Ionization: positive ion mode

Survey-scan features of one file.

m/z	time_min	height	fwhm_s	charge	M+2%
476.305	2.84	4.7e4	2	1	-
481.261	2.84	3.8e4	2	1	-
498.946	2.84	1.2e4	2	3	-
459.281	2.84	7.0e3	2	-	-
747.909	2.84	5.0e3	2	2	-
307.483	2.85	2.6e4	2	2	-
431.997	2.85	1.2e4	3	1	-
597.987	2.85	5.9e3	3	-	-
308.482	2.85	5.1e3	3	-	-
608.920	2.85	1.4e4	2	-	-
761.144	2.86	9.7e3	2	-	-
760.896	2.86	9.3e3	2	2	-
608.720	2.86	8.6e3	2	1	-
609.321	2.86	7.5e3	2	-	-
760.648	2.86	5.7e3	2	1	-
565.605	2.86	1.8e4	2	3	-
609.117	2.86	1.2e4	2	-	-
594.616	2.87	6.7e3	2	3	-
501.603	2.87	1.1e4	2	3	-
516.313	2.89	9.8e3	2	-	-
215.092	2.89	4.5e3	72	-	-
239.966	2.90	6.1e3	5	-	-
82.014	2.91	4.8e3	139	-	-
520.332	2.91	4.2e4	2	1	-
525.287	2.91	2.8e4	2	1	-
503.304	2.91	4.7e3	2	1	-
509.234	2.92	4.6e3	2	-	-
304.210	2.93	5.2e3	2	-	-
572.809	2.93	4.5e3	2	2	-
483.762	2.93	5.1e3	1	-	-
231.907	2.93	4.7e3	6	-	-
506.761	2.94	5.1e3	2	-	-
554.065	2.95	4.6e3	2	-	-
236.999	2.97	4.6e3	37	-	-
564.358	2.97	3.7e4	2	1	-
569.313	2.97	2.1e4	2	1	-
123.040	2.98	1.1e4	128	-	-
531.733	2.98	5.5e3	2	2	-
666.553	2.99	1.9e4	3	-	-
666.149	2.99	1.0e4	2	1	-
459.227	2.99	1.0e4	2	2	-
459.478	2.99	1.0e4	2	-	-
555.623	2.99	8.9e3	2	-	-
832.931	2.99	4.6e3	2	-	-
666.350	3.00	2.0e4	2	-	-
666.751	3.00	1.2e4	2	-	-
555.456	3.00	9.1e3	2	3	-
666.945	3.00	7.0e3	2	-	-
265.223	3.00	1.7e4	2	2	-
183.184	3.00	6.3e3	3	-	-
514.686	3.00	5.6e3	3	-	-
514.282	3.00	4.7e3	2	-	-
642.850	3.00	4.6e3	2	-	-
514.481	3.01	6.9e3	2	-	-
298.045	3.02	4.3e4	2	-	-
88.952	3.02	1.8e4	2	-	-
273.955	3.02	6.5e3	15	-	-
259.992	3.02	6.2e3	1	-	-
231.907	3.02	6.1e3	8	-	-
272.933	3.02	8.0e3	33	-	-
541.290	3.02	4.7e3	2	-	-
255.945	3.03	1.3e4	26	-	-
783.854	3.03	7.5e3	2	2	-
97.992	3.03	3.8e4	119	-	-
608.385	3.03	2.8e4	2	1	-
613.339	3.03	1.3e4	2	1	-
553.948	3.04	5.6e3	2	3	-
399.938	3.05	7.6e3	2	-	-
520.269	3.06	4.8e4	2	3	-
779.896	3.06	1.2e4	2	2	-
532.917	3.06	8.7e3	2	3	-
623.338	3.06	6.7e3	2	2	-
400.194	3.06	5.9e3	2	-	-
623.087	3.06	4.8e3	3	2	-
552.098	3.06	6.5e4	2	-	-
861.892	3.06	5.7e4	2	1	-
860.884	3.06	5.2e4	2	-	-
689.905	3.06	3.8e4	2	-	-
552.301	3.06	2.6e4	2	-	-
559.285	3.06	2.2e4	2	-	-
870.871	3.06	1.8e4	2	-	-
559.485	3.06	1.7e4	2	-	-
870.624	3.06	1.5e4	2	2	-
656.593	3.06	1.5e4	2	-	-
559.084	3.06	1.4e4	2	1	-
698.602	3.06	1.3e4	2	2	-
918.480	3.06	1.2e4	2	3	-
696.898	3.06	1.1e4	2	-	-
696.701	3.06	1.0e4	2	-	-
559.688	3.06	9.4e3	2	-	-
697.100	3.06	9.4e3	2	-	-
871.372	3.06	9.0e3	2	-	-
459.749	3.06	8.8e3	2	3	-
656.337	3.06	8.1e3	2	2	-
866.885	3.06	7.8e3	3	2	-
525.474	3.06	7.4e3	3	-	-
697.299	3.06	6.4e3	2	-	-
645.075	3.06	6.4e3	2	-	-
632.076	3.06	5.8e3	2	-	-
696.502	3.06	5.5e3	2	-	-
525.680	3.06	5.4e3	2	-	-
708.339	3.06	5.2e3	3	2	-
466.072	3.06	4.7e3	2	3	-
644.827	3.06	4.6e3	2	2	-
698.853	3.07	1.7e4	2	2	-
459.916	3.07	1.4e4	2	3	-
870.368	3.07	8.0e3	2	-	-
466.240	3.07	7.4e3	2	-	-
699.354	3.07	7.2e3	2	-	-
631.826	3.07	6.8e3	2	2	-
866.630	3.07	6.6e3	2	2	-
525.279	3.07	6.0e3	3	-	-
609.558	3.07	5.3e3	2	2	-
566.874	3.07	4.7e3	2	-	-
708.592	3.07	4.5e3	2	-	-
609.808	3.08	7.8e3	2	-	-
481.234	3.08	6.0e3	2	3	-
657.092	3.08	5.6e3	3	-	-
491.259	3.08	6.9e3	2	3	-
556.989	3.09	1.7e4	2	3	-
427.481	3.09	4.7e3	2	2	-
569.639	3.09	4.7e3	2	3	-
844.125	3.09	3.9e4	3	-	-
652.411	3.09	2.0e4	2	1	-
657.364	3.09	1.1e4	2	1	-
675.507	3.10	5.4e4	2	-	-
674.702	3.10	5.0e4	2	1	-
844.131	3.10	4.6e4	3	-	-
698.110	3.10	4.6e4	2	-	-
843.125	3.10	4.4e4	2	-	-
697.910	3.10	4.0e4	2	1	-
872.386	3.10	3.8e4	2	1	-
698.311	3.10	3.4e4	2	-	-
872.134	3.10	3.3e4	2	2	-
675.703	3.10	2.9e4	3	-	-
698.511	3.10	2.4e4	2	-	-
697.706	3.10	2.1e4	2	1	-
872.882	3.10	1.9e4	2	-	-
871.880	3.10	1.5e4	3	-	-
853.113	3.10	1.2e4	2	2	-
852.860	3.10	1.1e4	2	2	-
873.128	3.10	9.9e3	3	-	-
682.694	3.10	8.4e3	2	-	-
682.494	3.10	8.1e3	2	-	-
852.606	3.10	5.4e3	2	-	-
881.867	3.10	5.3e3	2	2	-
881.612	3.10	5.3e3	2	2	-
682.290	3.10	4.6e3	2	1	-
683.091	3.10	4.5e3	2	-	-
539.298	3.10	9.2e3	2	3	-
243.206	3.11	1.6e4	3	-	-
726.340	3.11	6.5e3	2	2	-
451.219	3.12	8.6e3	2	1	-
470.761	3.12	2.9e4	2	2	-
239.966	3.12	5.9e3	2	-	-
701.389	3.14	7.4e3	2	-	-
696.436	3.14	1.5e4	2	1	-
273.166	3.14	1.5e4	3	1	-
713.422	3.15	6.6e3	2	-	-
239.088	3.15	2.8e4	3	-	-
260.185	3.16	1.1e4	2	-	-
217.107	3.16	6.7e3	3	-	-
572.831	3.16	5.5e3	2	2	-
112.977	3.16	9.4e3	125	-	-
358.713	3.17	5.7e3	2	2	-
241.105	3.18	4.2e4	2	-	-
569.274	3.18	8.2e3	2	3	-
142.976	3.19	2.6e4	102	-	-
612.881	3.19	2.1e4	2	2	-
370.737	3.19	6.1e3	2	-	-
740.462	3.19	1.3e4	2	1	-
745.414	3.19	6.6e3	1	-	-
787.746	3.19	6.5e3	2	3	-
239.962	3.21	6.0e3	2	-	-
430.242	3.21	4.2e4	2	1	-
588.521	3.23	1.1e4	2	-	-
588.721	3.23	9.2e3	2	-	-
735.395	3.23	8.4e3	2	2	-
735.647	3.23	7.5e3	2	-	-
588.315	3.23	6.8e3	3	-	-
735.144	3.23	4.7e3	2	1	-
218.151	3.23	4.6e3	7	-	-
784.488	3.23	1.1e4	2	-	-
392.747	3.23	8.5e3	2	2	-
401.263	3.23	7.7e3	2	2	-
265.220	3.23	6.1e3	2	-	-
646.573	3.23	5.9e3	2	-	-
789.442	3.23	5.7e3	1	1	-
646.325	3.23	4.9e3	2	2	-
646.582	3.24	6.0e3	2	-	-
579.966	3.25	3.0e4	2	3	-
545.555	3.25	1.9e4	2	1	-
545.303	3.25	1.4e4	2	2	-
726.734	3.25	1.0e4	2	3	-
546.056	3.25	5.1e3	2	-	-
695.762	3.26	6.0e4	2	1	-
695.962	3.26	6.0e4	2	1	-
696.161	3.26	4.1e4	2	-	-
695.559	3.26	3.0e4	2	1	-
580.134	3.26	2.9e4	2	-	-
